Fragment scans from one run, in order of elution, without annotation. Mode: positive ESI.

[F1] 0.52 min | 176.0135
mz=78.998 intensity=0.103
mz=97.008 intensity=0.353
mz=106.992 intensity=0.711
mz=125.003 intensity=1.000
mz=158.003 intensity=0.309
mz=176.013 intensity=0.100

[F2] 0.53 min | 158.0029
mz=78.998 intensity=0.333
mz=97.008 intensity=0.490
mz=106.992 intensity=1.000
mz=125.003 intensity=0.840

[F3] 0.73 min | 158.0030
mz=78.998 intensity=0.207
mz=97.008 intensity=0.561
mz=106.992 intensity=0.873
mz=125.003 intensity=1.000

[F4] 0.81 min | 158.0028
mz=78.998 intensity=0.207
mz=97.008 intensity=0.591
mz=106.992 intensity=0.862
mz=125.003 intensity=1.000

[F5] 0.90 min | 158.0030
mz=78.998 intensity=0.208
mz=97.008 intensity=0.574
mz=106.992 intensity=0.868
mz=125.003 intensity=1.000

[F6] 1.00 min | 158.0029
mz=78.998 intensity=0.209
mz=97.008 intensity=0.586
mz=106.992 intensity=0.881
mz=125.003 intensity=1.000

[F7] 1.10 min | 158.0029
mz=78.998 intensity=0.218
mz=97.008 intensity=0.574
mz=106.992 intensity=0.881
mz=125.003 intensity=1.000

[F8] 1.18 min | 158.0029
mz=78.998 intensity=0.198
mz=97.008 intensity=0.569
mz=106.992 intensity=0.857
mz=125.003 intensity=1.000

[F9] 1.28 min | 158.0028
mz=78.998 intensity=0.210
mz=97.008 intensity=0.585
mz=106.992 intensity=0.852
mz=125.003 intensity=1.000

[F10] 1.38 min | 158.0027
mz=78.998 intensity=0.203
mz=97.008 intensity=0.583
mz=106.992 intensity=0.880
mz=125.003 intensity=1.000

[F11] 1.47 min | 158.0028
mz=78.998 intensity=0.209
mz=97.008 intensity=0.574
mz=106.992 intensity=0.845
mz=125.003 intensity=1.000

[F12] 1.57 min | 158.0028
mz=78.998 intensity=0.211
mz=97.008 intensity=0.576
mz=106.992 intensity=0.855
mz=125.003 intensity=1.000

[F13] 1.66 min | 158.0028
mz=78.998 intensity=0.208
mz=97.008 intensity=0.586
mz=106.992 intensity=0.876
mz=125.003 intensity=1.000

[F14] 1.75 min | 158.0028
mz=78.998 intensity=0.221
mz=97.008 intensity=0.599
mz=106.992 intensity=0.913
mz=125.003 intensity=1.000

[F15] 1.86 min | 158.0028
mz=78.998 intensity=0.200
mz=97.008 intensity=0.562
mz=106.992 intensity=0.829
mz=125.003 intensity=1.000

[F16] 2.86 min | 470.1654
mz=343.117 intensity=0.378
mz=353.102 intensity=0.321
mz=371.113 intensity=0.502
mz=389.124 intensity=0.579
mz=399.104 intensity=0.428
mz=407.141 intensity=0.413
mz=417.117 intensity=0.685
mz=435.131 intensity=1.000
mz=453.144 intensity=0.508
mz=470.160 intensity=0.437

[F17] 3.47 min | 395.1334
mz=243.102 intensity=0.377
mz=257.118 intensity=0.399
mz=285.113 intensity=0.423
mz=313.108 intensity=0.518
mz=317.103 intensity=0.408
mz=331.120 intensity=0.704
mz=349.133 intensity=0.421
mz=359.111 intensity=0.533
mz=377.129 intensity=1.000
mz=377.170 intensity=0.417

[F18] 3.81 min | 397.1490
mz=269.117 intensity=0.533
mz=273.112 intensity=0.492
mz=287.128 intensity=0.663
mz=315.123 intensity=0.853
mz=333.134 intensity=0.967
mz=361.130 intensity=0.842
mz=362.127 intensity=0.580
mz=379.144 intensity=1.000
mz=380.134 intensity=0.603
mz=397.154 intensity=0.600

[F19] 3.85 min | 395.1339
mz=241.122 intensity=0.585
mz=243.102 intensity=0.503
mz=285.113 intensity=0.681
mz=313.108 intensity=0.719
mz=331.119 intensity=0.905
mz=349.129 intensity=0.679
mz=359.114 intensity=0.667
mz=377.128 intensity=1.000
mz=377.167 intensity=0.639
mz=395.139 intensity=0.970

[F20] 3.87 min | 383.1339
mz=227.106 intensity=0.563
mz=229.122 intensity=0.576
mz=231.102 intensity=0.585
mz=273.113 intensity=0.778
mz=301.108 intensity=0.861
mz=319.119 intensity=0.974
mz=337.129 intensity=0.659
mz=347.114 intensity=0.758
mz=365.121 intensity=1.000
mz=383.139 intensity=0.660

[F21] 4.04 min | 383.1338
mz=273.113 intensity=0.669
mz=291.123 intensity=0.511
mz=301.107 intensity=0.724
mz=301.144 intensity=0.493
mz=319.118 intensity=1.000
mz=337.129 intensity=0.618
mz=347.113 intensity=0.706
mz=347.150 intensity=0.481
mz=365.121 intensity=0.850
mz=383.128 intensity=0.542

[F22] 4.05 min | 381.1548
mz=215.107 intensity=0.551
mz=229.122 intensity=0.503
mz=271.097 intensity=0.489
mz=271.133 intensity=0.541
mz=299.129 intensity=0.854
mz=317.102 intensity=0.563
mz=317.140 intensity=0.786
mz=345.136 intensity=0.789
mz=363.109 intensity=0.511
mz=363.149 intensity=1.000

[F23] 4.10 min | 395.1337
mz=171.117 intensity=0.582
mz=211.148 intensity=1.000
mz=285.113 intensity=0.659
mz=313.107 intensity=0.614
mz=331.119 intensity=0.877
mz=349.127 intensity=0.602
mz=359.113 intensity=0.599
mz=377.128 intensity=0.860
mz=377.174 intensity=0.604
mz=395.137 intensity=0.943

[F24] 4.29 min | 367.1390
mz=215.107 intensity=0.623
mz=229.122 intensity=0.568
mz=257.118 intensity=0.818
mz=275.128 intensity=0.558
mz=285.113 intensity=0.626
mz=303.124 intensity=1.000
mz=321.135 intensity=0.719
mz=331.118 intensity=0.759
mz=349.127 intensity=0.973
mz=367.143 intensity=0.878

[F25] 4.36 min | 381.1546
mz=229.122 intensity=0.519
mz=257.117 intensity=0.532
mz=271.133 intensity=0.638
mz=299.128 intensity=0.735
mz=317.102 intensity=0.461
mz=317.139 intensity=0.991
mz=335.151 intensity=0.493
mz=345.134 intensity=0.890
mz=363.146 intensity=1.000
mz=381.159 intensity=0.845

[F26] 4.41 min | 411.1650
mz=283.133 intensity=0.631
mz=301.144 intensity=0.685
mz=329.138 intensity=0.959
mz=347.112 intensity=0.603
mz=347.150 intensity=0.972
mz=357.134 intensity=0.611
mz=375.146 intensity=0.972
mz=376.145 intensity=0.923
mz=393.160 intensity=1.000
mz=394.155 intensity=0.950

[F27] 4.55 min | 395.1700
mz=271.133 intensity=0.510
mz=285.113 intensity=0.578
mz=285.149 intensity=0.579
mz=313.144 intensity=0.720
mz=331.117 intensity=0.806
mz=331.155 intensity=0.778
mz=359.151 intensity=0.850
mz=377.123 intensity=0.833
mz=377.163 intensity=1.000
mz=395.176 intensity=0.766

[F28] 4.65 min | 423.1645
mz=89.060 intensity=0.525
mz=299.128 intensity=0.511
mz=313.144 intensity=0.710
mz=341.139 intensity=0.885
mz=359.151 intensity=0.877
mz=377.163 intensity=0.466
mz=387.143 intensity=0.679
mz=405.158 intensity=1.000
mz=406.150 intensity=0.491
mz=423.169 intensity=0.841

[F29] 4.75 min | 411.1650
mz=255.138 intensity=0.526
mz=301.144 intensity=0.764
mz=311.128 intensity=0.562
mz=329.139 intensity=1.000
mz=347.150 intensity=0.889
mz=375.143 intensity=0.751
mz=376.144 intensity=0.739
mz=393.156 intensity=0.849
mz=394.153 intensity=0.774
mz=411.169 intensity=0.700

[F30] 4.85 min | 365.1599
mz=241.122 intensity=0.440
mz=255.138 intensity=0.527
mz=273.149 intensity=0.451
mz=283.133 intensity=0.583
mz=301.108 intensity=0.451
mz=301.144 intensity=0.950
mz=319.155 intensity=0.693
mz=329.139 intensity=0.797
mz=347.151 intensity=0.941
mz=365.163 intensity=1.000

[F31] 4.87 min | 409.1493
mz=257.117 intensity=0.479
mz=299.128 intensity=0.627
mz=327.123 intensity=0.662
mz=327.160 intensity=0.492
mz=345.134 intensity=1.000
mz=363.145 intensity=0.585
mz=373.128 intensity=0.581
mz=373.166 intensity=0.517
mz=391.135 intensity=0.917
mz=409.144 intensity=0.834

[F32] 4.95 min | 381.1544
mz=229.122 intensity=0.563
mz=243.138 intensity=0.425
mz=257.117 intensity=0.495
mz=271.133 intensity=0.715
mz=299.128 intensity=0.681
mz=317.139 intensity=0.961
mz=335.150 intensity=0.585
mz=345.133 intensity=0.753
mz=363.145 intensity=1.000
mz=381.152 intensity=0.565

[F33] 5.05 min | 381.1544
mz=229.122 intensity=0.447
mz=243.138 intensity=0.455
mz=257.118 intensity=0.451
mz=271.133 intensity=0.630
mz=299.128 intensity=0.659
mz=317.139 intensity=1.000
mz=335.150 intensity=0.549
mz=345.133 intensity=0.681
mz=363.145 intensity=0.822
mz=381.153 intensity=0.588

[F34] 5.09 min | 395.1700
mz=225.127 intensity=0.430
mz=271.133 intensity=0.473
mz=285.149 intensity=0.563
mz=313.144 intensity=0.805
mz=331.154 intensity=1.000
mz=341.139 intensity=0.466
mz=359.149 intensity=0.913
mz=377.161 intensity=0.997
mz=378.159 intensity=0.509
mz=395.175 intensity=0.775

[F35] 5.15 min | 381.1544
mz=229.123 intensity=0.515
mz=257.118 intensity=0.546
mz=271.133 intensity=0.673
mz=289.144 intensity=0.478
mz=299.128 intensity=0.617
mz=317.139 intensity=1.000
mz=335.150 intensity=0.522
mz=345.134 intensity=0.688
mz=363.145 intensity=0.967
mz=381.151 intensity=0.686

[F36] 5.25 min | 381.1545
mz=229.122 intensity=0.542
mz=271.133 intensity=0.535
mz=289.144 intensity=0.507
mz=299.128 intensity=0.696
mz=317.139 intensity=1.000
mz=335.149 intensity=0.531
mz=345.133 intensity=0.700
mz=345.170 intensity=0.500
mz=363.144 intensity=0.912
mz=381.151 intensity=0.608

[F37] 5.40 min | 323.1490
mz=171.117 intensity=0.443
mz=217.122 intensity=0.597
mz=231.138 intensity=0.545
mz=241.122 intensity=0.427
mz=245.117 intensity=0.387
mz=259.134 intensity=1.000
mz=277.145 intensity=0.560
mz=287.129 intensity=0.634
mz=305.140 intensity=0.977
mz=323.152 intensity=0.844

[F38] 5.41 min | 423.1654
mz=299.128 intensity=0.548
mz=313.144 intensity=0.616
mz=341.138 intensity=0.545
mz=341.176 intensity=0.451
mz=359.149 intensity=0.996
mz=359.187 intensity=0.453
mz=377.161 intensity=0.551
mz=387.140 intensity=0.638
mz=405.152 intensity=0.824
mz=423.163 intensity=1.000

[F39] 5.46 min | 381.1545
mz=229.122 intensity=0.467
mz=257.118 intensity=0.554
mz=271.133 intensity=0.717
mz=289.144 intensity=0.535
mz=299.128 intensity=0.751
mz=317.139 intensity=1.000
mz=335.149 intensity=0.581
mz=345.133 intensity=0.714
mz=363.144 intensity=0.958
mz=381.151 intensity=0.704

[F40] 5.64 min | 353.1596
mz=201.128 intensity=0.377
mz=229.122 intensity=0.560
mz=243.138 intensity=0.618
mz=271.133 intensity=0.632
mz=289.144 intensity=0.854
mz=307.155 intensity=0.567
mz=317.139 intensity=1.000
mz=335.150 intensity=0.958
mz=336.151 intensity=0.419
mz=353.157 intensity=0.542

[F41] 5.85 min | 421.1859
mz=241.123 intensity=0.494
mz=297.149 intensity=0.447
mz=311.165 intensity=0.620
mz=329.175 intensity=0.446
mz=339.160 intensity=0.868
mz=343.154 intensity=0.456
mz=357.170 intensity=0.992
mz=375.184 intensity=0.561
mz=385.164 intensity=0.771
mz=403.176 intensity=1.000

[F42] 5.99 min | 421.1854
mz=119.086 intensity=0.410
mz=269.153 intensity=0.451
mz=297.149 intensity=0.452
mz=311.165 intensity=0.584
mz=339.159 intensity=0.617
mz=343.155 intensity=0.422
mz=357.170 intensity=0.822
mz=375.183 intensity=0.542
mz=385.164 intensity=0.976
mz=403.178 intensity=1.000

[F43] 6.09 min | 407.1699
mz=171.117 intensity=0.350
mz=255.138 intensity=0.400
mz=297.149 intensity=0.404
mz=315.159 intensity=0.465
mz=325.143 intensity=0.562
mz=343.154 intensity=0.714
mz=361.165 intensity=0.495
mz=371.146 intensity=0.455
mz=389.156 intensity=0.725
mz=407.169 intensity=1.000

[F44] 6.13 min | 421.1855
mz=269.154 intensity=0.366
mz=297.149 intensity=0.355
mz=311.164 intensity=0.390
mz=339.160 intensity=0.520
mz=357.170 intensity=0.753
mz=367.154 intensity=0.371
mz=375.182 intensity=0.456
mz=385.163 intensity=0.658
mz=403.174 intensity=0.727
mz=421.192 intensity=1.000

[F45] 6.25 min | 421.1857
mz=107.086 intensity=0.458
mz=157.102 intensity=0.459
mz=297.149 intensity=0.447
mz=311.165 intensity=0.597
mz=339.160 intensity=0.715
mz=357.170 intensity=0.970
mz=375.181 intensity=0.658
mz=385.164 intensity=0.833
mz=403.176 intensity=1.000
mz=404.176 intensity=0.425

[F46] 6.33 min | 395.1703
mz=271.133 intensity=0.488
mz=285.148 intensity=0.525
mz=313.143 intensity=0.688
mz=331.154 intensity=0.862
mz=359.149 intensity=0.722
mz=360.150 intensity=0.596
mz=363.225 intensity=0.709
mz=377.158 intensity=1.000
mz=378.158 intensity=0.707
mz=395.168 intensity=0.776

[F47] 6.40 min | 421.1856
mz=255.138 intensity=0.379
mz=297.149 intensity=0.413
mz=311.165 intensity=0.497
mz=339.159 intensity=0.493
mz=357.169 intensity=0.780
mz=375.181 intensity=0.383
mz=385.161 intensity=0.493
mz=403.175 intensity=0.744
mz=404.176 intensity=0.374
mz=421.190 intensity=1.000

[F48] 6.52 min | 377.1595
mz=271.133 intensity=0.257
mz=285.149 intensity=0.316
mz=313.143 intensity=0.516
mz=313.180 intensity=0.332
mz=331.154 intensity=0.496
mz=341.138 intensity=0.268
mz=341.176 intensity=0.269
mz=359.148 intensity=0.521
mz=359.186 intensity=0.463
mz=377.158 intensity=1.000

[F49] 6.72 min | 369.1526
mz=133.102 intensity=0.061
mz=287.164 intensity=0.096
mz=288.167 intensity=0.071
mz=305.175 intensity=0.065
mz=306.140 intensity=0.059
mz=306.177 intensity=0.070
mz=334.172 intensity=0.131
mz=352.145 intensity=0.060
mz=352.182 intensity=0.118
mz=369.153 intensity=1.000

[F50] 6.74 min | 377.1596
mz=285.149 intensity=0.311
mz=313.144 intensity=0.425
mz=313.180 intensity=0.306
mz=331.154 intensity=0.299
mz=331.191 intensity=0.259
mz=341.138 intensity=0.242
mz=341.176 intensity=0.279
mz=359.148 intensity=0.521
mz=359.186 intensity=0.400
mz=377.158 intensity=1.000

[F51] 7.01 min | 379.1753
mz=171.117 intensity=0.377
mz=269.154 intensity=0.497
mz=297.149 intensity=0.386
mz=301.144 intensity=0.381
mz=315.160 intensity=0.928
mz=333.170 intensity=0.543
mz=343.154 intensity=0.605
mz=361.165 intensity=1.000
mz=362.165 intensity=0.511
mz=379.174 intensity=0.816

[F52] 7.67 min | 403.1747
mz=133.101 intensity=0.113
mz=145.101 intensity=0.101
mz=171.116 intensity=0.100
mz=209.132 intensity=0.102
mz=339.157 intensity=0.146
mz=339.194 intensity=0.159
mz=357.167 intensity=0.111
mz=385.160 intensity=0.172
mz=385.206 intensity=0.203
mz=403.170 intensity=1.000

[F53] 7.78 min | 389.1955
mz=105.070 intensity=0.148
mz=119.086 intensity=0.190
mz=123.080 intensity=0.147
mz=171.117 intensity=0.172
mz=283.169 intensity=0.198
mz=325.180 intensity=0.315
mz=343.190 intensity=0.315
mz=353.175 intensity=0.309
mz=371.185 intensity=0.361
mz=389.195 intensity=1.000

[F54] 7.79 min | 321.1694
mz=159.117 intensity=0.281
mz=215.143 intensity=0.337
mz=229.159 intensity=0.296
mz=243.138 intensity=0.331
mz=257.154 intensity=0.577
mz=261.148 intensity=0.371
mz=275.165 intensity=0.570
mz=285.149 intensity=0.356
mz=303.160 intensity=0.720
mz=321.167 intensity=1.000

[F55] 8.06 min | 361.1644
mz=157.101 intensity=0.205
mz=255.139 intensity=0.161
mz=269.154 intensity=0.189
mz=297.149 intensity=0.244
mz=297.186 intensity=0.248
mz=315.159 intensity=0.313
mz=325.180 intensity=0.204
mz=343.154 intensity=0.316
mz=343.191 intensity=0.367
mz=361.163 intensity=1.000

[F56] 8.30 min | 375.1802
mz=133.101 intensity=0.146
mz=145.102 intensity=0.155
mz=171.117 intensity=0.159
mz=183.117 intensity=0.147
mz=311.164 intensity=0.281
mz=329.174 intensity=0.246
mz=339.197 intensity=0.178
mz=357.169 intensity=0.311
mz=357.203 intensity=0.267
mz=375.179 intensity=1.000

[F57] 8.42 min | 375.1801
mz=119.086 intensity=0.175
mz=159.117 intensity=0.167
mz=311.165 intensity=0.237
mz=315.159 intensity=0.168
mz=329.175 intensity=0.234
mz=331.189 intensity=0.185
mz=339.159 intensity=0.175
mz=357.167 intensity=0.302
mz=357.208 intensity=0.257
mz=375.178 intensity=1.000

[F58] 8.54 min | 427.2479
mz=240.232 intensity=0.154
mz=296.190 intensity=0.072
mz=314.201 intensity=0.045
mz=353.248 intensity=0.082
mz=355.263 intensity=0.163
mz=381.242 intensity=1.000
mz=399.253 intensity=0.222
mz=427.251 intensity=0.121

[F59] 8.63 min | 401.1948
mz=119.086 intensity=0.128
mz=121.102 intensity=0.106
mz=161.097 intensity=0.098
mz=173.096 intensity=0.098
mz=309.186 intensity=0.107
mz=337.181 intensity=0.171
mz=355.188 intensity=0.109
mz=383.181 intensity=0.206
mz=383.223 intensity=0.128
mz=401.195 intensity=1.000

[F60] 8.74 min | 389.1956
mz=95.086 intensity=0.167
mz=133.102 intensity=0.144
mz=149.096 intensity=0.139
mz=157.102 intensity=0.129
mz=183.118 intensity=0.135
mz=325.180 intensity=0.240
mz=343.191 intensity=0.203
mz=353.175 intensity=0.207
mz=371.184 intensity=0.279
mz=389.194 intensity=1.000

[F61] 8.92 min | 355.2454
mz=93.070 intensity=0.052
mz=95.086 intensity=0.061
mz=109.065 intensity=0.050
mz=109.101 intensity=0.058
mz=119.086 intensity=0.062
mz=154.123 intensity=0.068
mz=159.117 intensity=0.052
mz=309.184 intensity=0.081
mz=337.180 intensity=0.059
mz=355.246 intensity=1.000

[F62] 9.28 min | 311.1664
mz=111.044 intensity=0.048
mz=153.055 intensity=0.094
mz=181.049 intensity=0.047
mz=191.107 intensity=0.051
mz=209.117 intensity=1.000
mz=227.107 intensity=0.055
mz=237.112 intensity=0.795
mz=255.123 intensity=0.137
mz=293.177 intensity=0.057

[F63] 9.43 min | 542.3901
mz=101.060 intensity=1.000
mz=102.001 intensity=0.103
mz=214.126 intensity=0.198

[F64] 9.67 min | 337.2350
mz=81.070 intensity=0.137
mz=95.086 intensity=0.129
mz=113.060 intensity=0.205
mz=119.086 intensity=0.135
mz=121.101 intensity=0.133
mz=133.102 intensity=0.129
mz=149.036 intensity=0.182
mz=159.117 intensity=0.120
mz=171.117 intensity=0.127
mz=337.233 intensity=1.000

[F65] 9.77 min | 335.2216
mz=95.086 intensity=0.236
mz=107.086 intensity=0.275
mz=109.101 intensity=0.255
mz=119.086 intensity=0.219
mz=123.080 intensity=0.230
mz=133.102 intensity=0.262
mz=145.101 intensity=0.331
mz=159.117 intensity=0.279
mz=317.212 intensity=0.422
mz=335.220 intensity=1.000

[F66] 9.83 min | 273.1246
mz=203.047 intensity=1.000
mz=273.125 intensity=0.212

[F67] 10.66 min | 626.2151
mz=91.058 intensity=0.636
mz=223.064 intensity=0.455
mz=225.043 intensity=0.410
mz=268.978 intensity=0.169
mz=285.010 intensity=0.587
mz=299.062 intensity=0.704
mz=355.070 intensity=1.000
mz=359.029 intensity=0.400
mz=371.101 intensity=0.264
mz=429.089 intensity=0.148

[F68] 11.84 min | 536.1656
mz=91.058 intensity=0.110
mz=149.045 intensity=0.182
mz=167.055 intensity=0.255
mz=239.095 intensity=0.076
mz=281.051 intensity=0.155
mz=283.030 intensity=0.063
mz=299.062 intensity=1.000
mz=344.976 intensity=0.155
mz=359.028 intensity=0.088
mz=415.037 intensity=0.134

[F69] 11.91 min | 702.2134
mz=91.058 intensity=0.693
mz=167.055 intensity=0.279
mz=223.064 intensity=0.417
mz=225.043 intensity=0.322
mz=285.010 intensity=0.687
mz=299.062 intensity=0.669
mz=355.070 intensity=1.000
mz=359.029 intensity=0.620
mz=371.102 intensity=0.218
mz=429.091 intensity=0.351

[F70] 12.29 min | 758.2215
mz=91.058 intensity=0.345
mz=149.045 intensity=0.252
mz=167.055 intensity=0.356
mz=225.043 intensity=0.165
mz=239.095 intensity=0.223
mz=281.051 intensity=0.161
mz=299.062 intensity=1.000
mz=344.976 intensity=0.126
mz=359.029 intensity=0.362
mz=415.037 intensity=0.152

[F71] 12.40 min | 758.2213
mz=91.058 intensity=0.397
mz=149.045 intensity=0.249
mz=167.055 intensity=0.353
mz=225.043 intensity=0.226
mz=239.095 intensity=0.250
mz=281.051 intensity=0.136
mz=299.062 intensity=1.000
mz=344.977 intensity=0.187
mz=359.029 intensity=0.395
mz=415.037 intensity=0.120

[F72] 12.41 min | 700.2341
mz=91.058 intensity=1.000
mz=167.056 intensity=0.200
mz=223.064 intensity=0.287
mz=225.043 intensity=0.390
mz=268.978 intensity=0.211
mz=285.010 intensity=0.851
mz=299.062 intensity=0.932
mz=355.070 intensity=0.948
mz=359.028 intensity=0.542
mz=371.101 intensity=0.212

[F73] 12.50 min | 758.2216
mz=91.058 intensity=0.367
mz=149.045 intensity=0.241
mz=167.056 intensity=0.356
mz=225.043 intensity=0.210
mz=239.095 intensity=0.228
mz=281.051 intensity=0.156
mz=299.062 intensity=1.000
mz=344.977 intensity=0.172
mz=355.070 intensity=0.132
mz=359.028 intensity=0.356

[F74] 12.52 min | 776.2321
mz=91.058 intensity=0.673
mz=167.056 intensity=0.242
mz=223.064 intensity=0.357
mz=225.044 intensity=0.271
mz=285.009 intensity=0.534
mz=299.062 intensity=0.923
mz=355.071 intensity=1.000
mz=359.028 intensity=0.646
mz=371.101 intensity=0.264
mz=429.088 intensity=0.261

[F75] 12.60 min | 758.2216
mz=91.058 intensity=0.235
mz=149.045 intensity=0.154
mz=167.056 intensity=0.255
mz=225.043 intensity=0.157
mz=239.095 intensity=0.195
mz=281.052 intensity=0.118
mz=299.062 intensity=1.000
mz=355.070 intensity=0.155
mz=359.029 intensity=0.374
mz=415.037 intensity=0.117

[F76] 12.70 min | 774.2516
mz=91.058 intensity=0.893
mz=167.055 intensity=0.260
mz=225.042 intensity=0.343
mz=239.095 intensity=0.302
mz=285.009 intensity=0.647
mz=299.062 intensity=0.767
mz=355.070 intensity=1.000
mz=359.029 intensity=0.561
mz=371.100 intensity=0.193
mz=429.090 intensity=0.177

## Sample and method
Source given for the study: environmental samples
Mass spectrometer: Q Exactive
Preparation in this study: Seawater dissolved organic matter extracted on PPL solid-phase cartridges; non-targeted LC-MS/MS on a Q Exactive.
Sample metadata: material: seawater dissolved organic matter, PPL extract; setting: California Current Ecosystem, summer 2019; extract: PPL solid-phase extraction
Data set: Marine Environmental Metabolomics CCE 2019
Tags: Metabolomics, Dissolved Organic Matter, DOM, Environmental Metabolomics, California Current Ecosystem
